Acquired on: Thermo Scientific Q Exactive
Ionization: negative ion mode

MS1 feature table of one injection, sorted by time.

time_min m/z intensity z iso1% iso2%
2.60 97.965 6.6e4 - - -
2.60 281.036 6.6e4 - - -
2.60 261.055 6.4e4 - - -
2.60 138.056 5.8e4 - - -
2.60 152.035 4.7e4 - - -
2.60 165.982 4.1e4 - - -
2.60 329.923 3.7e4 - - -
2.60 162.020 3.1e4 - - -
2.61 126.905 2.6e5 - - -
2.61 124.988 2.6e5 - - -
2.61 112.988 2.0e5 - - -
2.61 111.009 1.8e5 - - -
2.61 158.847 1.6e5 - - -
2.61 280.076 1.1e5 - - -
2.61 145.014 1.0e5 - - -
2.61 186.925 9.6e4 - - -
2.61 218.000 9.1e4 - - -
2.61 243.103 8.9e4 - - -
2.61 189.861 7.3e4 - - -
2.61 83.001 7.2e4 - - -
2.61 173.829 6.7e4 - - -
2.61 242.042 5.0e4 - - -
2.61 138.890 4.9e4 - - -
2.61 282.985 3.9e4 - - -
2.61 132.992 3.9e4 - - -
2.61 180.860 3.7e4 - - -
2.61 349.187 3.7e4 - - -
2.61 331.919 3.6e4 - - -
2.61 206.040 3.1e4 - - -
2.62 140.963 2.8e5 - - -
2.62 132.900 2.7e5 - - -
2.62 99.009 2.7e5 - - -
2.62 166.051 1.7e5 - - -
2.62 171.832 1.7e5 - - -
2.62 213.052 1.2e5 - - -
2.62 154.869 1.2e5 - - -
2.62 157.863 1.0e5 - - -
2.62 220.108 8.4e4 - - -
2.62 166.833 7.5e4 - - -
2.62 418.326 6.1e4 - - -
2.62 250.048 4.8e4 - - -
2.62 191.859 4.8e4 - - -
2.62 218.208 4.7e4 - - -
2.62 130.992 4.6e4 - - -
2.62 326.111 4.4e4 - - -
2.62 83.050 4.3e4 - - -
2.62 84.022 4.1e4 - - -
2.62 112.015 4.0e4 - - -
2.62 83.014 3.9e4 - - -
2.62 195.087 3.6e4 - - -
2.62 223.997 3.6e4 - - -
2.62 199.715 3.5e4 - - -
2.62 203.056 3.4e4 - - -
2.62 246.913 3.3e4 - - -
2.63 193.816 3.7e5 - - -
2.63 174.839 1.9e5 - - -
2.63 236.005 1.4e5 - - -
2.63 196.811 1.3e5 - - -
2.63 171.831 7.8e4 - - -
2.63 152.884 7.3e4 - - -
2.63 176.837 5.3e4 - - -
2.63 211.036 4.8e4 - - -
2.63 317.059 3.8e4 - - -
2.63 117.976 3.7e4 - - -
2.64 126.905 2.9e5 - - -
2.64 172.842 2.0e5 - - -
2.64 330.919 1.5e5 - - -
2.64 139.998 7.7e4 - - -
2.64 151.874 6.0e4 - - -
2.64 141.995 3.3e4 - - -
2.64 199.896 3.1e4 - - -
2.66 156.866 7.4e4 - - -
2.66 136.040 6.5e4 - - -
2.66 203.799 5.4e4 - - -
2.66 177.845 4.5e4 - - -
2.66 140.994 1.4e5 - - -
2.66 179.038 9.5e4 - - -
2.66 268.801 8.2e4 - - -
2.66 270.798 6.9e4 - - -
2.66 266.804 5.6e4 - - -
2.66 179.842 4.8e4 - - -
2.66 228.026 4.7e4 - - -
2.66 210.842 4.4e4 - - -
2.66 153.871 3.9e4 - - -
2.66 208.845 3.8e4 - - -
2.66 156.067 3.4e4 - - -
2.67 141.071 2.7e5 - - -
2.67 83.049 7.1e4 - - -
2.69 314.946 4.1e4 - - -
2.70 187.861 7.2e4 - - -
2.70 165.837 6.7e4 - - -
2.70 202.026 5.9e4 - - -
2.70 114.031 3.5e4 - - -
2.71 119.947 3.7e5 - - -
2.71 157.037 2.9e5 - - -
2.71 121.944 1.3e5 - - -
2.71 248.973 3.6e4 - - -
2.72 140.964 2.8e5 - - -
2.75 179.038 1.2e5 - - -
2.75 155.010 5.5e4 - - -
2.75 189.858 5.0e4 - - -
2.75 141.868 3.7e4 - - -
2.76 127.001 2.2e5 - - -
2.76 89.052 8.5e4 - - -
2.76 164.140 5.7e4 - - -
2.76 127.997 5.5e4 - - -
2.76 222.937 4.1e4 - - -
2.76 121.073 3.5e4 - - -
2.77 176.002 3.9e4 - - -
2.78 158.989 4.7e4 - - -
2.78 187.042 3.5e4 - - -
2.78 232.975 3.3e4 - - -
2.78 83.050 3.2e4 - - -
2.79 174.992 6.9e4 - - -
2.79 91.029 4.7e4 - - -
2.80 91.031 8.0e4 - - -
2.80 219.077 8.0e4 - - -
2.81 133.031 6.7e4 - - -
2.81 215.052 4.6e4 - - -
2.83 90.028 2.7e5 - - -
2.83 115.021 6.2e4 - - -
2.83 171.027 3.9e4 - - -
2.83 220.996 3.3e4 - - -
2.84 89.051 1.1e5 - - -
2.84 103.025 4.7e4 - - -
2.85 157.872 1.2e5 - - -
2.85 203.023 6.3e4 - - -
2.85 182.920 3.4e4 - - -
2.86 165.038 1.1e5 - - -
2.86 190.044 5.7e4 - - -
2.87 155.874 3.5e5 - - -
2.87 141.070 2.9e5 - - -
2.87 180.924 2.0e5 - - -
2.87 157.871 7.1e4 - - -
2.87 159.869 4.9e4 - - -
2.87 305.023 4.9e4 - - -
2.88 143.991 9.7e4 - - -
2.89 138.860 1.2e5 - - -
2.89 246.981 7.4e4 - - -
2.89 221.801 3.7e4 - - -
2.89 307.095 3.1e4 - - -
2.90 140.963 2.9e5 - - -
2.90 136.862 1.7e5 - - -
2.90 138.988 1.6e5 - - -
2.90 217.999 1.1e5 - - -
2.90 185.118 9.8e4 - - -
2.90 182.922 7.8e4 - - -
2.90 222.030 6.0e4 - - -
2.90 204.971 5.0e4 - - -
2.90 164.984 4.9e4 - - -
2.90 299.006 4.1e4 - - -
2.90 184.919 4.0e4 - - -
2.90 165.068 4.0e4 - - -
2.90 153.017 3.1e4 - - -
2.91 223.020 3.4e5 - - -
2.91 104.021 3.4e5 - - -
2.91 143.021 2.1e5 - - -
2.91 179.038 1.4e5 - - -
2.91 160.936 1.1e5 - - -
2.91 300.106 7.2e4 - - -
2.91 164.042 6.2e4 - - -
2.91 243.103 5.8e4 - - -
2.91 137.991 4.3e4 - - -
2.92 216.088 5.5e4 - - -
2.92 154.947 4.4e4 - - -
2.92 78.919 3.1e4 - - -
2.92 193.108 3.1e4 - - -
2.93 175.025 3.7e5 - - -
2.93 140.964 1.9e5 - - -
2.93 151.026 1.5e5 - - -
2.93 181.009 6.7e4 - - -
2.94 246.075 3.4e5 1 12 -
2.94 146.082 1.8e5 - - -
2.94 88.040 1.5e5 - - -
2.94 285.086 8.5e4 - - -
2.94 437.214 5.4e4 - - -
2.94 328.078 5.1e4 - - -
2.94 219.101 4.7e4 - - -
2.94 118.066 4.5e4 - - -
2.94 120.987 4.5e4 - - -
2.94 159.939 4.0e4 - - -
2.94 173.118 3.9e4 - - -
2.94 139.020 3.9e4 - - -
2.94 339.200 3.4e4 - - -
2.94 205.160 3.1e4 - - -
2.95 171.103 2.8e5 1 12 -
2.95 283.972 7.1e4 - - -
2.95 191.092 4.6e4 - - -
2.95 142.066 4.0e4 - - -
2.95 349.187 3.5e4 - - -
2.96 162.056 1.3e5 - - -
2.96 116.051 1.2e5 - - -
2.96 158.061 4.7e4 - - -
2.96 255.981 4.3e4 - - -
2.97 79.957 1.6e5 - - -
2.97 144.045 1.4e5 - - -
2.97 177.077 1.1e5 - - -
2.97 234.976 7.5e4 - - -
2.97 133.051 6.1e4 - - -
2.97 295.050 4.4e4 - - -
2.97 271.119 4.0e4 - - -
2.97 229.144 3.9e4 - - -
2.97 315.145 3.6e4 - - -
2.98 181.966 9.3e4 - - -
2.98 143.916 6.4e4 - - -
2.98 322.077 6.2e4 - - -
2.98 157.077 5.1e4 - - -
2.98 216.041 3.7e4 - - -
2.98 72.009 3.1e4 - - -
2.99 130.040 1.7e5 - - -
2.99 322.069 1.0e5 - - -
2.99 80.917 3.7e4 - - -
3.01 254.015 3.4e5 - - -
3.01 273.000 4.3e4 - - -
3.01 161.065 4.0e4 - - -
3.02 199.098 1.8e5 - - -
3.02 253.031 1.4e5 - - -
3.02 268.997 5.6e4 - - -
3.02 343.118 3.7e4 - - -
3.02 310.997 3.6e4 - - -
3.02 223.799 3.6e4 - - -
3.02 288.014 3.4e4 - - -
3.02 118.030 3.2e4 - - -
3.03 105.046 3.7e4 - - -
3.03 139.015 3.5e4 - - -
3.04 141.071 1.7e5 - - -
3.04 139.051 4.0e4 - - -
3.04 123.858 3.9e4 - - -
3.04 456.202 3.8e4 - - -
3.04 186.077 3.4e4 - - -
3.05 74.024 1.5e5 - - -
3.05 102.020 1.2e5 - - -
3.05 137.036 9.4e4 - - -
3.05 215.104 5.0e4 - - -
3.05 153.031 4.3e4 - - -
3.05 201.088 4.0e4 - - -
3.05 215.067 3.6e4 - - -
3.06 319.094 1.3e5 - - -
3.06 199.038 7.1e4 - - -
3.06 167.021 5.9e4 - - -
3.06 224.803 4.9e4 - - -
3.06 497.172 3.5e4 - - -
3.07 116.035 3.7e5 - - -
3.07 384.088 2.1e5 - - -
3.07 227.937 1.2e5 - - -
3.07 173.057 9.4e4 - - -
3.07 144.067 7.5e4 - - -
3.07 213.077 7.3e4 - - -
3.07 229.108 7.0e4 - - -
3.07 279.095 5.5e4 - - -
3.07 163.061 5.2e4 - - -
3.07 149.061 5.1e4 - - -
3.07 230.103 4.7e4 - - -
3.07 185.045 4.6e4 - - -
3.07 196.073 4.5e4 - - -
3.07 127.051 4.2e4 - - -
3.07 145.062 4.0e4 - - -
3.07 157.014 3.8e4 - - -
3.07 154.051 3.5e4 - - -
3.07 113.036 3.4e4 - - -
3.08 337.044 3.3e5 1 15 -
3.08 231.099 3.3e5 1 10 -
3.08 114.936 3.0e5 - - -
3.08 206.010 2.8e5 - - -
3.08 157.087 2.4e5 - - -
3.08 219.087 2.1e5 - - -
3.08 350.109 1.8e5 - - -
3.08 105.019 1.7e5 - - -
3.08 231.087 1.7e5 - - -
3.08 360.071 1.7e5 - - -
3.08 144.030 1.5e5 - - -
3.08 278.070 1.5e5 - - -
3.08 265.083 1.3e5 - - -
3.08 245.103 1.3e5 - - -
3.08 181.014 1.3e5 - - -
3.08 233.103 1.1e5 - - -
3.08 173.093 1.0e5 - - -
3.08 200.020 1.0e5 - - -
3.08 179.056 9.5e4 - - -
3.08 180.981 6.8e4 - - -
3.08 172.025 6.3e4 - - -
3.08 221.067 6.0e4 - - -
3.08 262.003 5.8e4 - - -
3.08 215.129 5.6e4 - - -
3.08 195.033 5.5e4 - - -
3.08 108.029 5.5e4 - - -
3.08 418.001 5.3e4 - - -
3.08 475.190 5.3e4 - - -
3.08 231.081 5.2e4 - - -
3.08 181.018 4.8e4 - - -
3.08 209.012 4.6e4 - - -
3.08 144.992 4.1e4 - - -
3.08 287.114 3.7e4 - - -
3.09 216.099 3.7e5 1 11 -
3.09 187.061 3.3e5 1 9 -
3.09 171.066 3.1e5 - - -
3.09 125.007 2.9e5 - - -
3.09 201.077 2.6e5 - - -
3.09 252.055 2.5e5 - - -
3.09 189.077 2.2e5 - - -
3.09 238.039 2.1e5 - - -
3.09 349.081 1.6e5 - - -
3.09 127.077 1.5e5 - - -
3.09 154.966 1.5e5 - - -
3.09 184.958 1.4e5 - - -
3.09 527.134 1.1e5 - - -
3.09 238.088 9.3e4 - - -
3.09 215.056 8.9e4 - - -
3.09 249.098 8.8e4 - - -
3.09 263.113 8.7e4 - - -
3.09 149.045 8.0e4 - - -
3.09 182.997 7.5e4 - - -
3.09 261.098 7.5e4 - - -
3.09 181.029 7.3e4 - - -
3.09 206.075 5.6e4 - - -
3.09 250.068 5.4e4 - - -
3.09 168.981 5.4e4 - - -
3.09 169.051 5.1e4 - - -
3.09 132.030 5.0e4 - - -
3.09 273.098 5.0e4 - - -
3.09 247.119 4.9e4 - - -
3.09 299.092 4.6e4 - - -
3.09 253.217 4.3e4 - - -
3.09 245.066 4.0e4 - - -
3.10 143.071 3.8e5 - - -
3.10 203.056 1.3e5 - - -
3.10 217.072 1.2e5 - - -
3.10 201.113 1.1e5 - - -
3.10 217.108 1.0e5 - - -
3.10 201.040 9.7e4 - - -
3.10 81.953 8.4e4 - - -
3.10 177.040 6.4e4 - - -
3.10 229.072 6.3e4 - - -
3.10 250.039 5.3e4 - - -
3.10 217.035 5.0e4 - - -
3.10 333.043 4.1e4 - - -
3.10 319.140 3.9e4 - - -
3.10 167.002 3.9e4 - - -
3.10 158.020 3.8e4 - - -
3.10 167.046 3.8e4 - - -
3.11 71.014 3.5e5 - - -
3.11 145.070 3.5e5 - - -
3.11 96.960 2.7e5 - - -
3.11 157.051 2.1e5 - - -
3.11 203.092 1.4e5 - - -
3.11 237.208 1.3e5 - - -
3.11 125.004 1.2e5 - - -
3.11 247.082 8.6e4 - - -
3.11 199.061 6.7e4 - - -
3.11 238.091 6.6e4 - - -
3.11 182.046 6.0e4 - - -
3.11 194.997 6.0e4 - - -
3.11 235.082 5.5e4 - - -
3.11 257.103 5.0e4 - - -
3.11 239.023 4.8e4 - - -
3.11 141.092 4.3e4 - - -
3.11 200.986 4.2e4 - - -
3.11 219.051 4.2e4 - - -
3.11 287.150 4.1e4 - - -
3.11 156.030 4.1e4 - - -
3.11 164.000 4.0e4 - - -
3.11 148.024 4.0e4 - - -
3.11 170.046 3.8e4 - - -
3.11 227.092 3.8e4 - - -
3.11 251.018 3.6e4 - - -
3.11 364.102 3.6e4 - - -
3.11 245.139 3.1e4 - - -
3.12 99.006 2.2e5 - - -
3.12 191.020 1.5e5 - - -
3.12 106.981 1.4e5 - - -
3.12 169.087 1.2e5 - - -
3.12 259.073 1.1e5 - - -
3.12 121.972 7.7e4 - - -
3.12 236.973 7.4e4 - - -
3.12 210.008 6.2e4 - - -
3.12 133.014 6.0e4 - - -
3.12 276.055 5.3e4 - - -
3.12 233.067 5.1e4 - - -
3.12 349.038 4.9e4 - - -
3.12 113.989 4.7e4 - - -
3.12 125.036 4.6e4 - - -
3.12 252.018 3.8e4 - - -
3.12 209.030 3.2e4 - - -
3.12 111.947 3.1e4 - - -
3.13 123.964 3.4e5 - - -
3.13 96.046 2.9e5 - - -
3.13 94.030 1.3e5 - - -
3.13 182.009 1.1e5 - - -
3.13 220.028 8.3e4 - - -
3.13 97.030 5.8e4 - - -
3.13 166.018 4.5e4 - - -
3.13 378.101 3.6e4 - - -
3.14 175.061 3.3e5 - - -
3.14 122.033 2.9e5 - - -
3.14 184.025 2.5e5 - - -
3.14 186.104 2.4e5 - - -
3.14 158.009 2.3e5 - - -
3.14 116.935 1.4e5 - - -
3.14 124.991 1.4e5 - - -
3.14 150.023 1.2e5 - - -
